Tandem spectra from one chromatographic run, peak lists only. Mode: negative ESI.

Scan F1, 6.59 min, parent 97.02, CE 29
m/z 52.76 , 27; 96.72 , 1000

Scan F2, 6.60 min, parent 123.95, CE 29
m/z 59.75 , 47; 61.07 , 51; 61.78 , 1000; 79.04 , 150; 79.70 , 680; 91.87 , 35; 92.95 , 58; 103.93 , 81; 104.80 , 260; 105.87 , 42; 123.79 , 312

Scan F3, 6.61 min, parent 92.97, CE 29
m/z 72.92 , 5; 73.88 , 5; 92.76 , 1000

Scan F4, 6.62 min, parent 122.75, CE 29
m/z 58.82 , 25; 59.93 , 21; 61.97 , 14; 77.76 , 48; 79.83 , 20; 92.06 , 10; 93.73 , 34; 103.90 , 134; 104.88 , 67; 122.77 , 1000

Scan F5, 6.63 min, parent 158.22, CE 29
m/z 96.96 , 7; 111.03 , 7; 111.93 , 8; 113.02 , 19; 128.90 , 9; 138.98 , 22; 158.12 , 1000

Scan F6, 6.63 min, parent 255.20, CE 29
m/z 193.18 , 202; 211.07 , 150; 215.04 , 122; 222.31 , 94; 227.13 , 107; 229.06 , 93; 229.94 , 91; 232.10 , 186; 232.92 , 105; 237.11 , 391; 238.27 , 90; 241.21 , 537; 242.93 , 219; 255.43 , 1000

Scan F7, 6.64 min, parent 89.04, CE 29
m/z 87.98 , 104; 88.78 , 1000

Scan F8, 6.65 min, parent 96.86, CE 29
m/z 52.68 , 26; 96.64 , 1000

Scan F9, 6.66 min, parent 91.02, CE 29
m/z 88.93 , 18; 90.78 , 1000

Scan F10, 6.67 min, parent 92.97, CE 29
m/z 59.94 , 1; 61.97 , 1; 72.86 , 12; 73.79 , 11; 92.72 , 1000

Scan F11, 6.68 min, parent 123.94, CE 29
m/z 61.69 , 1000; 79.55 , 786; 91.86 , 31; 92.85 , 22; 104.05 , 115; 104.80 , 123; 105.67 , 32; 123.90 , 305

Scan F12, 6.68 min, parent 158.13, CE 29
m/z 96.91 , 6; 110.85 , 9; 112.98 , 14; 139.04 , 12; 139.96 , 7; 158.09 , 1000

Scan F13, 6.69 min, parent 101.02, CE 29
m/z 81.90 , 19; 82.90 , 5; 100.73 , 1000

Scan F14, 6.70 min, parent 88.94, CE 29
m/z 58.92 , 1; 70.88 , 1; 75.90 , 1; 76.99 , 1; 88.79 , 1000

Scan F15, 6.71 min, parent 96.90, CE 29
m/z 52.70 , 29; 96.74 , 1000

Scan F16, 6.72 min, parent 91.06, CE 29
m/z 88.86 , 1000

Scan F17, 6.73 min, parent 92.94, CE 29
m/z 73.95 , 6; 90.01 , 1; 90.68 , 11; 92.77 , 1000

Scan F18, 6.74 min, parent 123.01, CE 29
m/z 58.72 , 37; 59.76 , 24; 61.69 , 28; 76.95 , 7; 77.72 , 21; 78.70 , 19; 90.93 , 16; 92.97 , 18; 94.00 , 55; 103.65 , 83; 104.81 , 123; 105.80 , 19; 107.89 , 19; 122.90 , 1000

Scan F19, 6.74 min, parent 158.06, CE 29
m/z 96.99 , 7; 112.91 , 22; 138.97 , 17; 158.06 , 1000

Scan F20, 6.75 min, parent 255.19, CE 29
m/z 193.02 , 88; 195.94 , 74; 210.98 , 263; 223.82 , 138; 226.02 , 93; 227.19 , 187; 233.35 , 70; 234.19 , 131; 236.73 , 199; 237.34 , 444; 240.78 , 210; 242.83 , 109; 246.93 , 75; 255.21 , 1000

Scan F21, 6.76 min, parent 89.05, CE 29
m/z 74.91 , 3; 88.83 , 1000

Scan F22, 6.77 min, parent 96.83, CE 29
m/z 52.72 , 33; 96.65 , 1000

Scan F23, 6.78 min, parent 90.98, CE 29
m/z 70.91 , 4; 88.89 , 14; 90.79 , 1000

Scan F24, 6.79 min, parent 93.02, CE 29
m/z 72.04 , 1; 72.90 , 12; 92.80 , 1000

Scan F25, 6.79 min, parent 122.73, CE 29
m/z 58.80 , 21; 59.79 , 52; 77.62 , 32; 90.63 , 22; 91.98 , 21; 92.93 , 16; 94.05 , 16; 103.71 , 78; 104.90 , 72; 122.87 , 1000

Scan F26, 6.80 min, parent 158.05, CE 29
m/z 110.90 , 12; 113.04 , 14; 138.88 , 15; 139.84 , 6; 158.12 , 1000

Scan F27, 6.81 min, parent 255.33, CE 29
m/z 150.95 , 58; 193.37 , 141; 194.81 , 47; 210.57 , 77; 212.77 , 75; 223.04 , 73; 226.92 , 55; 228.05 , 48; 230.87 , 53; 231.99 , 94; 237.20 , 382; 241.67 , 114; 245.06 , 39; 255.24 , 1000

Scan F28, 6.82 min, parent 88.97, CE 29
m/z 60.99 , 1; 74.92 , 1; 88.75 , 1000

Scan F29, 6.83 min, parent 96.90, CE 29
m/z 52.71 , 36; 96.67 , 1000

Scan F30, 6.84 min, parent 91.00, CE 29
m/z 71.92 , 1; 88.90 , 13; 90.85 , 1000

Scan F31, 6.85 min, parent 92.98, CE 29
m/z 60.77 , 12; 92.87 , 1000

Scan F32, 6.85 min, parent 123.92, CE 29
m/z 61.64 , 1000; 79.22 , 239; 79.85 , 440; 91.80 , 31; 103.93 , 44; 104.80 , 114; 123.93 , 307

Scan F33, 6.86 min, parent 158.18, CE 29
m/z 96.87 , 8; 110.89 , 6; 112.87 , 20; 114.00 , 5; 138.80 , 24; 141.04 , 6; 158.04 , 1000

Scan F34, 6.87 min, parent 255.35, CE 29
m/z 192.97 , 67; 211.12 , 60; 212.64 , 176; 223.00 , 57; 227.08 , 83; 230.81 , 245; 232.59 , 83; 234.04 , 59; 235.46 , 55; 237.15 , 453; 238.42 , 85; 241.78 , 60; 245.55 , 64; 255.11 , 1000

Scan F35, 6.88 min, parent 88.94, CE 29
m/z 58.92 , 1; 71.03 , 1; 88.82 , 1000

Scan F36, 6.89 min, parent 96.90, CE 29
m/z 52.76 , 29; 96.68 , 1000

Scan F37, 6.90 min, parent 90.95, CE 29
m/z 70.94 , 4; 71.89 , 1; 76.03 , 1; 90.73 , 1000

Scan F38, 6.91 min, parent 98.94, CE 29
m/z 54.66 , 41; 98.75 , 1000

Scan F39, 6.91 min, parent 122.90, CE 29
m/z 60.13 , 37; 60.95 , 23; 77.89 , 21; 92.92 , 29; 94.90 , 24; 103.97 , 150; 104.86 , 79; 122.88 , 1000

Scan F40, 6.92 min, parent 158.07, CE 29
m/z 110.92 , 5; 112.70 , 33; 114.84 , 9; 138.88 , 17; 157.97 , 1000

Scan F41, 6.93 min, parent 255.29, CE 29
m/z 183.19 , 61; 193.18 , 91; 195.12 , 59; 206.14 , 94; 210.75 , 86; 212.21 , 67; 228.98 , 112; 231.02 , 68; 232.09 , 68; 236.98 , 486; 237.89 , 57; 240.90 , 220; 242.42 , 57; 255.18 , 1000

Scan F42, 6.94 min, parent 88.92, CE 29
m/z 74.92 , 1; 88.78 , 1000

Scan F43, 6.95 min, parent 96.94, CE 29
m/z 52.66 , 28; 60.91 , 1; 96.72 , 1000

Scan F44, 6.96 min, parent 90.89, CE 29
m/z 70.88 , 6; 72.09 , 1; 76.97 , 2; 88.78 , 11; 90.77 , 1000

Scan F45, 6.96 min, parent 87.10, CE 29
m/z 85.88 , 111; 86.72 , 1000

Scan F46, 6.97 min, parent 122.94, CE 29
m/z 58.71 , 48; 77.89 , 37; 78.81 , 39; 91.87 , 13; 92.87 , 37; 94.92 , 34; 103.88 , 43; 104.92 , 111; 105.66 , 42; 122.87 , 1000

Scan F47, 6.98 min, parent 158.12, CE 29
m/z 110.95 , 8; 112.87 , 23; 128.99 , 9; 138.88 , 25; 158.10 , 1000

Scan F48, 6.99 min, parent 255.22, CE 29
m/z 183.00 , 49; 184.03 , 46; 193.29 , 51; 209.39 , 58; 211.25 , 103; 225.01 , 73; 227.14 , 34; 234.20 , 57; 236.24 , 38; 237.14 , 252; 238.03 , 138; 240.79 , 103; 242.13 , 110; 255.24 , 1000

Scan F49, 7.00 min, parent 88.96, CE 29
m/z 70.92 , 1; 88.81 , 1000

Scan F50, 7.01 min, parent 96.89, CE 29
m/z 52.67 , 34; 64.07 , 1; 96.76 , 1000

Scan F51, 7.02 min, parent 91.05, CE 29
m/z 89.85 , 155; 90.68 , 1000

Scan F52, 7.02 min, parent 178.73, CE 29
m/z 88.71 , 25; 134.01 , 168; 134.83 , 1000; 149.92 , 24; 160.80 , 83

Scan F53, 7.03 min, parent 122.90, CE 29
m/z 58.75 , 21; 59.84 , 61; 61.88 , 22; 77.81 , 33; 78.89 , 29; 104.00 , 24; 105.00 , 145; 105.91 , 30; 107.96 , 17; 122.81 , 1000

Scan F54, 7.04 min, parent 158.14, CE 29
m/z 110.93 , 8; 112.89 , 35; 114.97 , 6; 138.83 , 28; 139.92 , 8; 140.97 , 11; 157.97 , 1000

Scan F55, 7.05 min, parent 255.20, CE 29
m/z 88.89 , 19; 193.18 , 27; 194.65 , 25; 210.43 , 40; 211.34 , 59; 212.12 , 26; 225.14 , 34; 234.18 , 46; 237.20 , 246; 238.21 , 46; 239.16 , 57; 240.75 , 80; 241.93 , 25; 255.32 , 1000

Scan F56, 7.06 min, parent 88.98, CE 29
m/z 87.97 , 72; 88.78 , 1000

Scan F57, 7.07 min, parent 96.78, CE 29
m/z 52.67 , 25; 79.00 , 1; 96.76 , 1000

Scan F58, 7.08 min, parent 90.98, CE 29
m/z 71.88 , 3; 88.85 , 18; 90.77 , 1000

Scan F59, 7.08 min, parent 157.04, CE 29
m/z 110.98 , 9; 113.02 , 33; 138.96 , 29; 156.98 , 1000

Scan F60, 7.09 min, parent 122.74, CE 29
m/z 58.80 , 33; 59.79 , 48; 76.77 , 27; 77.68 , 46; 80.96 , 9; 89.94 , 6; 93.02 , 25; 93.90 , 73; 94.88 , 23; 103.77 , 108; 104.78 , 83; 107.85 , 8; 122.90 , 1000

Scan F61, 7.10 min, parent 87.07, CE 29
m/z 86.62 , 1000

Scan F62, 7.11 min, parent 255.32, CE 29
m/z 194.12 , 58; 194.97 , 40; 210.88 , 66; 212.90 , 107; 223.21 , 24; 230.94 , 74; 234.50 , 37; 237.21 , 231; 238.04 , 104; 241.00 , 38; 242.10 , 40; 250.03 , 27; 253.76 , 23; 255.34 , 1000

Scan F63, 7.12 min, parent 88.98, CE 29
m/z 58.93 , 1; 88.72 , 1000

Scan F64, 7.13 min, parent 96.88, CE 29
m/z 52.76 , 33; 63.97 , 1; 96.81 , 1000

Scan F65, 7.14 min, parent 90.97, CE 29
m/z 88.86 , 8; 90.69 , 1000

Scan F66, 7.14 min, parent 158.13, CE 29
m/z 110.98 , 7; 112.81 , 27; 138.81 , 22; 139.99 , 7; 140.91 , 8; 158.03 , 1000

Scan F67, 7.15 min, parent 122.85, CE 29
m/z 58.63 , 28; 59.64 , 42; 77.82 , 73; 92.04 , 16; 93.44 , 32; 103.68 , 91; 104.92 , 36; 122.82 , 1000

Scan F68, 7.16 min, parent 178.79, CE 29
m/z 134.63 , 1000; 150.06 , 20; 160.91 , 65; 179.07 , 34

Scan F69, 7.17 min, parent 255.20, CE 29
m/z 122.97 , 33; 153.05 , 51; 195.30 , 32; 209.79 , 55; 211.04 , 131; 225.07 , 57; 232.92 , 39; 234.08 , 62; 234.99 , 80; 236.13 , 28; 237.21 , 420; 238.45 , 34; 243.30 , 53; 255.26 , 1000

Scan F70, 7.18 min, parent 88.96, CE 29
m/z 88.01 , 62; 88.76 , 1000

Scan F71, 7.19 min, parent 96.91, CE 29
m/z 52.73 , 35; 96.68 , 1000

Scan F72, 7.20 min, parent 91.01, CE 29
m/z 70.89 , 6; 71.95 , 1; 76.96 , 1; 88.73 , 13; 90.77 , 1000

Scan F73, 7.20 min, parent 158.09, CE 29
m/z 111.02 , 10; 112.90 , 31; 113.90 , 6; 114.85 , 5; 139.01 , 29; 140.96 , 8; 158.11 , 1000

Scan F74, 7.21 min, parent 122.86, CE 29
m/z 59.77 , 25; 76.89 , 30; 77.81 , 89; 89.98 , 22; 93.95 , 11; 94.84 , 45; 103.61 , 73; 104.89 , 15; 122.90 , 1000

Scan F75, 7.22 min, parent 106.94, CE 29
m/z 58.77 , 23; 61.70 , 16; 77.01 , 6; 86.91 , 10; 106.81 , 1000

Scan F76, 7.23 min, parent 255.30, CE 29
m/z 138.94 , 42; 208.22 , 50; 211.04 , 163; 211.83 , 64; 224.67 , 57; 228.41 , 66; 230.81 , 168; 233.86 , 89; 237.12 , 315; 238.20 , 138; 241.59 , 74; 245.07 , 42; 250.45 , 62; 255.26 , 1000

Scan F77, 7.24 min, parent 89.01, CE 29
m/z 88.01 , 67; 88.79 , 1000

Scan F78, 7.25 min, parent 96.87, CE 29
m/z 52.69 , 34; 96.72 , 1000

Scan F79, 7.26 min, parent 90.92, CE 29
m/z 88.91 , 17; 90.75 , 1000

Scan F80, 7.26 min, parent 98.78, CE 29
m/z 54.67 , 45; 98.82 , 1000

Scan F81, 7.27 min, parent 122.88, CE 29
m/z 58.71 , 59; 59.84 , 43; 61.64 , 34; 77.81 , 44; 79.92 , 16; 103.75 , 83; 104.90 , 57; 122.86 , 1000

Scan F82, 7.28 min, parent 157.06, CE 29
m/z 110.89 , 6; 112.97 , 33; 139.01 , 25; 156.96 , 1000

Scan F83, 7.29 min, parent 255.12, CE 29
m/z 184.90 , 57; 188.64 , 48; 211.13 , 168; 212.02 , 44; 223.08 , 66; 227.07 , 58; 227.73 , 36; 232.10 , 53; 232.96 , 63; 235.75 , 128; 237.18 , 348; 241.02 , 221; 250.20 , 41; 255.31 , 1000

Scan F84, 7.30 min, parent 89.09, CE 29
m/z 58.89 , 1; 70.89 , 1; 88.77 , 1000

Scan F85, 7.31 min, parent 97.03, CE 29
m/z 52.73 , 1000

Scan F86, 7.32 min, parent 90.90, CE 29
m/z 89.86 , 201; 90.73 , 1000

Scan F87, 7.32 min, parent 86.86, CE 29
m/z 85.74 , 130; 86.75 , 1000

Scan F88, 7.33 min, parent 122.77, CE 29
m/z 58.81 , 30; 59.61 , 122; 77.70 , 65; 92.74 , 44; 95.02 , 26; 103.67 , 96; 104.86 , 103; 122.84 , 1000

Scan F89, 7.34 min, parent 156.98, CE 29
m/z 110.91 , 10; 112.68 , 49; 138.96 , 37; 157.01 , 1000

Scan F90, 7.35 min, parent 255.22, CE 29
m/z 171.20 , 69; 172.21 , 39; 181.89 , 66; 195.19 , 31; 211.07 , 109; 226.61 , 80; 232.97 , 41; 234.35 , 56; 236.09 , 70; 237.15 , 642; 238.09 , 85; 241.00 , 115; 242.70 , 79; 255.25 , 1000

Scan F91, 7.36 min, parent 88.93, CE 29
m/z 74.90 , 1; 88.81 , 1000

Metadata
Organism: Nicotiana tabacum
Strain: White Burley
Method: LC-MS negative ion mode, Thermo LTQ
Material: leaf
Study: M-CMV infected Nicotiana tabacum
Repository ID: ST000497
